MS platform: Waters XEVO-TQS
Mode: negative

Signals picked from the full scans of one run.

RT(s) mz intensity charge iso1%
192 88.726 2.2e6 - -
192 172.084 2.2e6 - -
192 172.020 2.2e6 - -
192 171.444 2.0e6 - -
192 171.892 1.4e6 - -
192 171.572 1.3e6 - -
192 498.759 1.3e6 - -
192 126.052 1.2e6 - -
195 217.347 5.2e6 - -
195 170.676 3.7e6 - -
195 146.923 3.1e6 - -
195 88.662 3.0e6 - -
195 171.188 2.5e6 - -
195 174.965 2.5e6 - -
195 180.215 2.3e6 - -
195 150.445 2.2e6 - -
195 171.764 2.1e6 - -
195 175.029 2.0e6 - -
195 88.982 2.0e6 - -
195 88.918 2.0e6 - -
195 172.148 1.7e6 - -
195 200.445 1.6e6 - -
195 171.252 1.6e6 - -
195 89.174 1.6e6 - -
195 171.636 1.5e6 - -
195 172.212 1.5e6 - -
195 123.939 1.4e6 - -
195 498.567 1.4e6 - -
195 156.911 1.4e6 - -
195 123.811 1.2e6 - -
198 62.091 6.8e6 - -
198 216.450 6.3e6 - -
198 171.124 2.5e6 - -
198 171.700 2.4e6 - -
198 89.238 2.4e6 - -
198 171.508 1.9e6 - -
198 89.110 1.4e6 - -
198 171.828 1.4e6 - -
198 123.619 1.3e6 - -
200 216.578 8.6e6 - -
200 216.514 7.3e6 - -
200 61.899 7.1e6 - -
200 61.835 6.7e6 - -
200 201.022 5.2e6 - -
200 200.829 4.6e6 - -
200 201.150 4.6e6 - -
200 201.342 3.8e6 - -
200 217.987 2.8e6 - -
200 216.386 2.6e6 - -
200 147.051 2.6e6 - -
200 136.168 2.3e6 - -
200 171.956 1.8e6 - -
200 218.115 1.6e6 - -
200 147.244 1.3e6 - -
200 217.731 1.3e6 - -
200 175.157 1.3e6 - -
200 117.281 1.1e6 - -
203 201.086 5.9e6 - -
203 140.777 5.7e6 - -
203 200.701 5.6e6 - -
203 200.958 4.9e6 - -
203 150.957 4.8e6 - -
203 200.765 4.2e6 - -
203 140.585 4.2e6 - -
203 146.987 3.8e6 - -
203 146.795 3.7e6 - -
203 146.859 3.5e6 - -
203 146.667 3.1e6 - -
203 147.115 2.9e6 - -
203 116.576 2.4e6 - -
203 498.887 2.4e6 - -
203 479.107 2.3e6 - -
203 232.519 1.6e6 - -
203 284.310 1.5e6 - -
203 217.795 1.3e6 - -
203 240.842 1.3e6 - -
206 217.283 8.3e6 - -
206 62.027 7.5e6 - -
206 140.969 6.6e6 - -
206 61.643 6.1e6 - -
206 200.573 3.4e6 - -
206 217.411 2.6e6 - -
206 284.182 1.4e6 - -
206 218.051 1.3e6 - -
208 62.219 6.3e6 - -
208 61.579 5.8e6 - -
208 146.731 3.6e6 - -
208 141.289 3.5e6 - -
208 265.361 1.6e6 - -
208 498.503 1.5e6 - -
208 116.512 1.1e6 - -
208 123.491 8.7e5 - -
211 128.037 8.7e6 - -
211 127.717 5.8e6 - -
211 265.233 2.2e6 - -
211 136.872 1.9e6 - -
211 241.098 1.4e6 - -
211 181.175 1.0e6 - -
213 120.482 9.7e6 - -
213 166.002 8.3e6 - -
213 165.746 8.3e6 - -
213 165.490 8.1e6 - -
213 166.194 8.0e6 - -
213 166.066 7.7e6 - -
213 165.810 7.7e6 - -
213 165.874 7.4e6 - -
213 165.682 6.6e6 - -
213 478.147 6.1e6 - -
213 166.322 5.1e6 - -
213 115.040 2.5e6 - -
213 116.961 2.4e6 - -
213 94.872 2.4e6 - -
213 284.246 2.0e6 - -
213 135.143 1.5e6 - -
213 134.823 1.3e6 - -
216 121.378 9.3e6 - -
216 450.173 7.3e6 - -
216 449.981 5.5e6 - -
216 478.083 5.3e6 - -
216 478.211 5.2e6 - -
216 478.339 4.9e6 - -
216 477.955 4.7e6 - -
216 477.827 4.2e6 - -
216 477.763 4.0e6 - -
216 478.531 3.9e6 - -
216 121.442 3.9e6 - -
216 116.769 2.6e6 - -
216 479.043 2.2e6 - -
216 479.171 2.2e6 - -
216 118.945 2.0e6 - -
216 449.597 2.0e6 - -
216 137.000 1.9e6 - -
216 264.849 1.9e6 - -
216 264.785 1.8e6 - -
216 134.695 1.8e6 - -
216 264.977 1.5e6 - -
216 116.448 1.5e6 - -
216 59.850 1.5e6 - -
216 265.105 1.3e6 - -
216 264.529 1.2e6 - -
216 135.975 1.1e6 - -
216 324.897 9.7e5 - -
216 268.882 9.2e5 - -
219 450.045 7.3e6 - -
219 450.558 7.2e6 - -
219 450.366 6.7e6 - -
219 450.302 6.5e6 - -
219 282.838 6.2e6 - -
219 254.734 6.0e6 - -
219 449.789 5.5e6 - -
219 282.710 4.4e6 - -
219 150.573 3.8e6 - -
219 451.390 3.5e6 - -
219 451.454 3.4e6 - -
219 477.699 3.4e6 - -
219 94.744 3.2e6 - -
219 256.014 2.3e6 - -
219 116.897 2.3e6 - -
219 256.142 2.3e6 - -
219 478.787 2.3e6 - -
219 134.887 2.1e6 - -
219 478.915 2.1e6 - -
219 119.137 2.1e6 - -
219 451.902 2.0e6 - -
219 95.064 2.0e6 - -
219 265.041 1.6e6 - -
219 325.153 1.5e6 - -
219 94.552 1.5e6 - -
219 118.753 1.5e6 - -
219 114.656 1.4e6 - -
219 119.265 1.3e6 - -
219 479.619 1.3e6 - -
219 76.945 1.2e6 - -
219 115.232 1.0e6 - -
221 254.926 7.2e6 - -
221 450.109 7.1e6 - -
221 449.917 6.7e6 - -
221 450.494 6.1e6 - -
221 283.158 5.9e6 - -
221 449.853 5.5e6 - -
221 449.725 3.7e6 - -
221 451.326 3.2e6 - -
221 114.976 2.9e6 - -
221 451.518 2.9e6 - -
221 449.661 2.8e6 - -
221 114.848 2.5e6 - -
221 477.635 2.3e6 - -
221 95.128 1.9e6 - -
221 94.808 1.8e6 - -
221 118.817 1.7e6 - -
221 265.297 1.4e6 - -
221 137.192 1.3e6 - -
224 151.085 6.4e6 - -
224 478.403 5.2e6 - -
224 478.019 4.7e6 - -
224 478.595 4.0e6 - -
224 62.283 3.8e6 - -
224 118.881 2.7e6 - -
224 114.720 2.4e6 - -
224 94.616 2.3e6 - -
224 479.235 2.2e6 - -
224 117.089 2.2e6 - -
224 498.759 2.0e6 - -
224 118.625 2.0e6 - -
224 114.464 2.0e6 - -
224 479.491 2.0e6 - -
224 253.261 2.0e6 - -
224 95.000 1.9e6 - -
224 94.936 1.9e6 - -
224 119.073 1.8e6 - -
224 451.582 1.8e6 - -
224 576.148 1.7e6 - -
224 95.192 1.6e6 - -
224 168.755 1.5e6 - -
224 117.217 1.5e6 - -
224 269.202 1.4e6 - -
224 398.963 1.3e6 - -
224 136.744 1.2e6 - -
224 135.591 1.1e6 - -
224 114.400 9.9e5 - -
227 62.155 8.3e6 - -
227 283.094 6.5e6 - -
227 254.670 4.8e6 - -
227 477.891 4.1e6 - -
227 150.509 2.9e6 - -
227 478.723 2.8e6 - -
227 179.767 2.6e6 - -
227 253.197 2.3e6 - -
227 398.771 1.9e6 - -
227 147.051 1.8e6 - -
227 95.256 1.6e6 - -
227 325.281 1.4e6 - -
227 119.201 1.4e6 - -
227 324.769 1.1e6 - -
227 241.930 1.0e6 - -
229 114.592 3.0e6 - -
229 114.784 2.5e6 - -
229 498.439 1.7e6 - -
229 253.005 1.7e6 - -
229 398.707 1.7e6 - -
229 253.390 1.6e6 - -
229 252.813 1.4e6 - -
229 398.643 1.3e6 - -
229 172.788 1.2e6 - -
229 576.020 1.1e6 - -
229 196.668 9.2e5 - -
232 116.704 2.5e6 - -
232 146.731 2.5e6 - -
232 479.555 2.4e6 - -
232 172.532 2.0e6 - -
232 266.833 2.0e6 - -
232 114.528 1.8e6 - -
232 119.009 1.8e6 - -
232 123.747 1.7e6 - -
232 284.374 1.7e6 - -
232 226.822 1.6e6 - -
232 118.689 1.6e6 - -
232 147.244 1.3e6 - -
232 576.340 1.1e6 - -
232 170.676 1.1e6 - -
235 117.025 2.4e6 - -
235 284.054 2.3e6 - -
235 284.118 1.8e6 - -
235 451.646 1.5e6 - -
235 284.502 1.4e6 - -
237 115.168 2.2e6 - -
237 123.875 2.1e6 - -
237 146.795 2.0e6 - -
237 146.603 1.9e6 - -
237 172.724 1.6e6 - -
237 325.217 1.2e6 - -
237 267.025 1.2e6 - -
240 116.640 2.4e6 - -
240 146.667 2.1e6 - -
240 499.015 1.5e6 - -
240 146.475 1.4e6 - -
240 632.156 1.1e6 - -
242 283.926 1.7e6 - -
242 135.783 1.6e6 - -
242 498.631 1.5e6 - -
242 140.393 1.4e6 - -
242 253.454 1.4e6 - -
242 196.540 1.0e6 - -
245 61.771 7.9e6 - -
245 61.451 2.9e6 - -
245 252.941 1.7e6 - -
245 169.011 1.1e6 - -
245 398.579 1.1e6 - -
248 141.417 1.8e6 - -
248 147.115 1.5e6 - -
248 256.526 1.3e6 - -
248 180.279 1.3e6 - -
248 160.944 7.2e5 - -
250 201.022 7.8e6 - -
250 140.585 6.0e6 - -
250 141.289 5.9e6 - -
250 146.859 2.6e6 - -
250 202.302 2.4e6 - -
250 201.918 2.1e6 - -
250 201.598 1.6e6 - -
253 140.841 9.3e6 - -
253 140.649 6.7e6 - -
253 141.353 3.5e6 - -
253 200.445 3.0e6 - -
253 178.422 1.9e6 - -
253 201.470 1.8e6 - -
253 217.795 1.4e6 - -
253 154.862 1.4e6 - -
253 399.155 1.3e6 - -
253 175.029 1.2e6 - -
253 123.555 1.1e6 - -
253 88.726 9.9e5 - -
256 141.097 9.8e6 - -
256 451.198 9.4e6 - -
256 254.798 7.0e6 - -
256 158.896 6.3e6 - -
256 158.832 5.6e6 - -
256 158.960 5.2e6 - -
256 140.521 4.2e6 - -
256 159.152 4.1e6 - -
256 158.768 3.9e6 - -
256 159.024 3.8e6 - -
256 254.606 3.3e6 - -
256 159.216 3.1e6 - -
256 159.088 2.3e6 - -
256 252.749 2.1e6 - -
256 159.280 1.6e6 - -
256 298.714 1.5e6 - -
256 396.786 1.4e6 - -
256 200.381 1.2e6 - -
258 150.893 4.8e6 - -
258 180.919 4.6e6 - -
258 140.457 4.3e6 - -
258 221.124 3.5e6 - -
258 180.983 3.3e6 - -
258 180.791 2.8e6 - -
258 115.104 2.8e6 - -
258 88.854 2.7e6 - -
258 220.932 2.1e6 - -
258 88.982 2.0e6 - -
258 298.586 2.0e6 - -
258 118.689 1.8e6 - -
258 218.115 1.6e6 - -
258 217.987 1.5e6 - -
258 89.174 1.5e6 - -
258 284.438 1.4e6 - -
258 282.582 1.3e6 - -
258 220.996 1.3e6 - -
258 299.162 1.3e6 - -
258 89.238 1.3e6 - -
258 179.639 1.3e6 - -
258 256.655 1.2e6 - -
258 217.667 1.2e6 - -
258 202.558 1.2e6 - -
261 88.918 3.7e6 - -
261 201.406 2.4e6 - -
261 201.982 2.3e6 - -
261 201.662 1.8e6 - -
261 137.064 1.7e6 - -
261 174.837 1.6e6 - -
261 253.069 1.6e6 - -
261 175.093 1.5e6 - -
261 125.604 1.5e6 - -
261 217.731 1.1e6 - -
264 216.514 9.1e6 - -
264 200.765 8.9e6 - -
264 217.283 8.1e6 - -
264 201.086 7.9e6 - -
264 201.150 7.7e6 - -
264 216.450 7.2e6 - -
264 200.573 6.0e6 - -
264 216.386 4.4e6 - -
264 217.859 2.4e6 - -
264 232.839 2.3e6 - -
264 498.567 2.2e6 - -
264 252.813 2.2e6 - -
264 202.878 2.2e6 - -
264 203.006 2.0e6 - -
264 218.243 1.9e6 - -
264 136.936 1.9e6 - -
264 232.519 1.4e6 - -
264 172.596 1.3e6 - -
264 94.616 1.3e6 - -
264 283.862 1.3e6 - -
264 150.445 1.1e6 - -
266 200.958 8.0e6 - -
266 200.701 7.8e6 - -
266 201.342 3.4e6 - -
266 114.912 2.3e6 - -
266 232.775 2.1e6 - -
266 284.182 1.9e6 - -
266 201.726 1.8e6 - -
266 449.597 1.7e6 - -
266 202.174 1.6e6 - -
266 174.901 1.2e6 - -
269 201.214 9.8e6 - -
269 200.894 7.8e6 - -
269 200.829 7.1e6 - -
269 200.637 5.7e6 - -
269 201.278 5.6e6 - -
